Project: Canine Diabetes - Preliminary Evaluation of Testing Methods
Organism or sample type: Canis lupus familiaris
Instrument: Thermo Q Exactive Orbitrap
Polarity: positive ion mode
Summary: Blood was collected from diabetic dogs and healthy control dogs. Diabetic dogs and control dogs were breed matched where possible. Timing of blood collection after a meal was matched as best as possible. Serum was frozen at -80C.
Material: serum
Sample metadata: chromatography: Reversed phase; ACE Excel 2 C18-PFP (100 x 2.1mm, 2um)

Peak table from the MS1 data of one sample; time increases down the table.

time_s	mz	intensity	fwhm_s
578	77.9985	1.5e5	31
578	214.1221	1.0e5	4
579	161.0958	1.3e5	4
579	279.1580	9.7e4	3
580	193.9732	1.8e5	87
580	286.2005	1.7e5	3
580	246.1331	9.3e4	2
580	229.1065	7.8e4	3
581	295.1510	3.5e5	3
581	90.5067	2.8e5	8
582	233.1741	2.7e5	4
582	255.1564	2.1e5	5
582	91.5045	1.3e5	9
582	250.2002	8.0e4	4
583	95.0438	2.6e5	20
583	325.1611	1.0e5	4
583	146.0597	3.5e5	3
583	102.0607	3.2e5	49
583	147.0619	2.9e5	17
583	253.1408	9.0e4	7
583	90.0085	8.6e4	27
585	135.0801	2.8e5	3
585	141.1271	1.6e5	12
585	88.5090	9.8e4	29
585	167.5751	9.3e4	17
586	149.0594	2.4e5	4
586	211.0959	2.1e5	4
588	286.2006	1.7e5	4
588	333.2138	7.9e4	5
588	215.1271	7.5e4	4
589	295.1509	2.1e5	4
590	82.5371	3.1e5	7
590	173.1169	1.2e5	4
590	109.1014	9.5e4	10
590	538.2808	1.1e5	4
591	516.2983	3.8e5	4
591	162.0673	3.7e5	3
591	533.3246	3.3e5	4
591	498.2876	2.7e5	4
591	203.1274	1.5e5	3
591	554.2452	1.4e5	4
591	130.0651	1.2e5	3
592	73.5316	1.4e5	6
592	171.1375	1.2e5	4
593	363.2156	3.9e5	3
593	79.0178	2.1e5	6
593	367.2082	9.0e4	12
593	216.1589	8.3e4	4
594	173.5570	6.3e5	3
594	231.0758	3.5e5	3
594	153.0438	2.9e5	3
594	162.0489	2.0e5	3
594	442.3365	1.7e5	6
594	393.1625	1.2e5	3
594	153.0541	1.2e5	3
594	161.0299	1.1e5	3
594	157.0857	1.1e5	5
594	167.0699	8.0e4	10
595	82.0221	6.8e5	18
595	111.5367	4.5e5	227
595	222.1459	2.7e5	9
595	91.5045	1.3e5	10
595	447.2919	1.1e5	6
595	103.5316	1.0e5	96
595	112.0282	7.7e4	18
596	223.1686	3.4e5	5
596	82.5371	3.4e5	15
596	90.5068	3.3e5	22
596	327.2156	2.4e5	6
596	124.5435	2.0e5	128
596	205.1584	1.0e5	6
596	263.1611	8.6e4	4
596	215.1272	8.2e4	4
597	496.2719	1.3e5	4
597	531.3093	9.4e4	3
597	152.0162	9.3e4	6
597	73.5316	1.3e5	12
598	340.1152	1.3e5	6
599	115.0388	7.7e5	2
599	113.0595	6.8e5	4
599	129.0544	4.9e5	4
599	200.1641	4.7e5	9
599	139.0751	2.5e5	4
599	127.0753	2.5e5	6
599	216.1588	2.4e5	3
599	570.2172	1.7e5	4
599	145.0493	1.4e5	3
599	280.1287	1.2e5	5
599	137.0958	9.9e4	10
599	151.0752	9.8e4	3
599	125.0960	9.6e4	24
599	143.0700	9.4e4	4
599	110.0599	8.4e4	4
600	147.0438	3.7e5	4
600	125.0596	3.1e5	5
600	99.0441	2.7e5	5
600	159.5302	2.5e5	4
600	79.0178	2.4e5	5
600	221.0916	2.3e5	5
600	111.0803	2.1e5	10
